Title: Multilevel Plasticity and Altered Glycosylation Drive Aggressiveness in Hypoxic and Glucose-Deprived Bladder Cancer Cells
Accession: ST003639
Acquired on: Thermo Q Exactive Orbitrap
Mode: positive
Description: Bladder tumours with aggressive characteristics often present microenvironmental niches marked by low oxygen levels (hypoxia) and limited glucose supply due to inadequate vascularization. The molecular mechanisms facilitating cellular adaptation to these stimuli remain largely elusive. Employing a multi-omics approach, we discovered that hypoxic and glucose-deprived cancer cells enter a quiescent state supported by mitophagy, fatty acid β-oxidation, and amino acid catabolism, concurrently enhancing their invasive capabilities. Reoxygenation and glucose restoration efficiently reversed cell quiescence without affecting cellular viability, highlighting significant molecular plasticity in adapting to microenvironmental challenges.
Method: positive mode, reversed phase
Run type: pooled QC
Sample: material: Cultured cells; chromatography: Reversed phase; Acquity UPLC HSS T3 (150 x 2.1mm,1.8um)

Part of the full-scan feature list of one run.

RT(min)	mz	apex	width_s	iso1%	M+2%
3.36	124.0760	6.9e4	14	-	-
3.36	130.0168	6.5e4	12	-	-
3.36	136.0837	6.2e4	12	-	-
3.36	110.0165	6.0e4	12	-	-
3.39	99.5317	3.8e5	433	-	-
3.39	136.0166	2.2e5	31	-	-
3.39	309.2268	1.4e5	9	-	-
3.39	181.1587	6.9e4	25	-	-
3.39	528.4985	6.5e4	17	-	-
3.41	218.9515	1.1e5	201	-	-
3.41	257.0418	6.4e4	6	-	-
3.43	259.0164	3.5e5	7	-	-
3.43	217.9901	2.0e5	10	-	-
3.43	241.0682	1.9e5	21	-	-
3.43	243.0440	1.8e5	7	-	-
3.43	206.0392	1.6e5	7	-	-
3.43	202.0171	1.4e5	12	-	-
3.43	202.1018	1.2e5	128	-	-
3.47	113.9315	2.1e5	95	-	-
3.47	148.4746	9.3e4	22	-	-
3.49	113.9715	8.8e4	12	-	-
3.49	176.0318	6.9e4	30	-	-
3.49	162.0995	6.8e4	12	-	-
3.51	289.0268	3.3e5	9	-	-
3.51	136.0125	2.2e5	11	-	-
3.51	273.0545	2.0e5	6	-	-
3.51	113.9570	1.9e5	11	-	-
3.51	236.0497	1.8e5	6	-	-
3.51	154.9786	1.4e5	63	-	-
3.51	155.0021	1.3e5	9	-	-
3.51	248.0005	1.3e5	7	-	-
3.51	143.0298	1.1e5	42	-	-
3.51	110.0155	1.0e5	104	-	-
3.51	153.0545	9.9e4	32	-	-
3.51	125.9784	8.2e4	22	-	-
3.51	98.5071	7.2e4	12	-	-
3.53	198.0043	3.1e5	6	-	-
3.53	135.0443	2.1e5	46	-	-
3.53	143.0454	1.0e5	9	-	-
3.53	102.0072	7.4e4	23	-	-
3.55	113.9702	1.9e5	19	-	-
3.55	199.1805	8.4e4	47	-	-
3.55	281.1651	8.1e4	186	-	-
3.55	99.0445	7.7e4	20	-	-
3.55	288.9065	6.9e4	13	-	-
3.55	156.9943	6.5e4	12	-	-
3.57	82.0229	3.7e5	339	-	-
3.57	179.0637	3.3e5	747	-	-
3.57	135.9793	2.7e5	95	-	-
3.57	121.0289	2.1e5	158	-	-
3.57	77.9994	1.6e5	146	-	-
3.57	169.0859	1.3e5	17	-	-
3.57	157.9739	6.8e4	45	-	-
3.57	162.9737	6.6e4	10	-	-
3.59	259.8938	3.5e5	205	-	-
3.59	181.0860	2.7e5	9	-	-
3.59	149.0598	2.0e5	7	-	-
3.59	113.9600	1.5e5	19	-	-
3.59	162.9493	1.2e5	186	-	-
3.59	113.9512	1.2e5	14	-	-
3.59	225.1096	8.6e4	14	-	-
3.59	117.9598	7.0e4	15	-	-
3.61	244.2271	1.9e5	5	-	-
3.61	159.0328	1.3e5	7	-	-
3.61	151.0468	1.2e5	5	-	-
3.61	192.1748	7.9e4	9	-	-
3.61	249.1847	7.1e4	25	-	-
3.63	155.0429	1.5e5	55	-	-
3.63	113.9770	1.1e5	10	-	-
3.63	512.4756	1.0e5	43	-	-
3.63	105.0339	9.3e4	65	-	-
3.63	136.0837	8.2e4	21	-	-
3.63	83.0152	8.0e4	59	-	-
3.63	131.0857	7.9e4	55	-	-
3.63	142.0038	5.9e4	10	-	-
3.65	127.0470	7.4e4	9	-	-
3.68	121.0289	2.2e5	15	-	-
3.68	154.9835	1.3e5	34	-	-
3.68	164.1071	1.1e5	156	-	-
3.68	138.0629	8.7e4	27	-	-
3.68	289.9267	7.0e4	24	-	-
3.68	117.0913	6.7e4	12	-	-
3.70	74.5313	1.1e5	170	-	-
3.72	136.0385	1.4e5	22	-	-
3.72	163.4909	7.9e4	16	-	-
3.72	134.0966	7.5e4	32	-	-
3.74	90.0090	3.8e5	16	-	-
3.74	136.0170	2.0e5	52	-	-
3.74	136.0048	1.4e5	30	-	-
3.74	268.0629	1.3e5	14	-	-
3.74	166.0225	8.6e4	45	-	-
3.74	209.1537	7.6e4	32	-	-
3.76	142.9763	2.9e5	388	-	-
3.76	136.0162	2.2e5	52	-	-
3.76	181.1699	1.8e5	6	-	-
3.76	113.9602	1.7e5	19	-	-
3.76	124.1122	1.5e5	5	-	-
3.76	298.9252	1.0e5	126	-	-
3.76	143.0337	9.7e4	84	-	-
3.76	154.1227	8.0e4	19	-	-
3.76	127.0214	7.9e4	12	-	-
3.76	91.0250	7.1e4	11	-	-
3.76	93.0705	6.5e4	10	-	-
3.78	160.9869	9.5e4	73	-	-
3.78	126.0055	7.6e4	9	-	-
3.78	219.1128	6.7e4	39	-	-
3.80	199.1303	3.1e5	7	-	-
3.80	101.0966	1.1e5	9	-	-
3.80	128.5140	8.2e4	9	-	-
3.80	82.0198	7.1e4	17	-	-
3.80	153.9984	7.0e4	9	-	-
3.80	302.9139	6.7e4	7	-	-
3.80	215.1254	6.3e4	13	-	-
3.82	177.1486	3.0e5	7	-	-
3.82	255.9385	2.1e5	220	-	-
3.82	325.9204	1.4e5	188	-	-
3.82	159.1168	9.6e4	21	-	-
3.82	143.0449	9.3e4	10	-	-
3.82	131.0857	7.5e4	33	-	-
3.82	146.0387	7.4e4	46	-	-
3.84	230.1751	3.6e5	6	-	-
3.84	177.1275	2.0e5	350	-	-
3.84	285.8937	1.2e5	251	-	-
3.84	149.1325	1.0e5	450	-	-
3.84	213.1487	9.5e4	5	-	-
3.84	125.9911	7.0e4	5	-	-
3.86	99.5128	8.8e4	27	-	-
3.86	215.1644	7.5e4	7	-	-
3.88	126.9555	6.8e4	14	-	-
3.90	154.9383	1.7e5	112	-	-
3.90	144.0367	1.2e5	178	-	-
3.90	142.9940	1.1e5	198	-	-
3.90	258.8968	1.0e5	191	-	-
3.90	195.1743	8.6e4	41	-	-
3.90	191.9776	8.5e4	15	-	-
3.92	162.0705	2.1e5	197	-	-
3.92	113.9598	1.5e5	49	-	-
3.92	202.2165	1.3e5	6	-	-
3.92	154.9849	1.2e5	27	-	-
3.94	97.9693	3.7e5	314	-	-
3.94	290.2688	2.6e5	6	-	-
3.94	157.0835	8.6e4	26	-	-
3.94	124.0760	8.3e4	47	-	-
3.94	150.9511	7.1e4	9	-	-
3.94	165.0510	7.1e4	10	-	-
3.94	115.9681	7.0e4	17	-	-
3.94	179.1431	6.8e4	6	-	-
3.94	89.5298	6.3e4	12	-	-
3.96	215.9933	2.3e5	185	-	-
3.96	221.0168	1.7e5	184	-	-
3.96	83.5177	1.4e5	270	-	-
3.96	200.1646	1.2e5	14	-	-
3.96	114.9612	1.0e5	250	-	-
3.96	182.9193	9.2e4	206	-	-
3.96	125.9911	7.6e4	29	-	-
3.96	102.0069	7.3e4	22	-	-
3.96	261.8876	6.2e4	17	-	-
3.96	255.0435	6.1e4	11	-	-
3.98	216.1958	2.7e5	9	-	-
3.98	194.9661	1.9e5	191	-	-
3.98	143.0451	9.6e4	19	-	-
3.98	610.1830	8.3e4	47	-	-
3.98	146.0387	6.8e4	16	-	-
4.01	113.0965	1.5e5	66	-	-
4.03	135.9804	2.4e5	23	-	-
4.03	218.1387	1.7e5	9	-	-
4.03	201.1122	1.5e5	6	-	-
4.03	281.9531	1.3e5	174	-	-
4.03	97.0654	1.3e5	395	-	-
4.03	245.6555	1.2e5	6	-	-
4.03	392.2874	7.6e4	22	-	-
4.05	161.0502	2.1e5	161	-	-
4.05	156.9907	1.2e5	65	-	-
4.05	197.1537	1.2e5	306	-	-
4.05	136.0380	1.0e5	7	-	-
4.05	110.0604	9.7e4	166	-	-
4.05	82.0198	8.9e4	5	-	-
4.05	213.9829	8.5e4	32	-	-
4.05	113.9766	8.1e4	7	-	-
4.05	90.0749	6.3e4	11	-	-
4.07	113.9963	2.0e5	87	-	-
4.07	193.1588	8.0e4	72	-	-
4.07	110.1049	6.7e4	26	-	-
4.07	126.0055	6.3e4	21	-	-
4.07	413.2663	6.1e4	13	-	-
4.09	297.9255	2.1e5	169	-	-
4.09	113.9323	1.9e5	22	-	-
4.09	113.9974	1.6e5	17	-	-
4.09	109.0111	8.7e4	20	-	-
4.09	189.1104	8.6e4	14	-	-
4.09	195.1743	8.4e4	21	-	-
4.11	85.0848	3.4e5	481	-	-
4.11	253.0633	1.9e5	10	-	-
4.11	134.0966	7.4e4	12	-	-
4.11	157.9738	7.4e4	37	-	-
4.13	204.1384	2.8e5	12	-	-
4.13	83.0382	2.1e5	206	-	-
4.13	99.5128	8.6e4	10	-	-
4.13	215.1252	8.1e4	21	-	-
4.15	204.1020	1.7e5	36	-	-
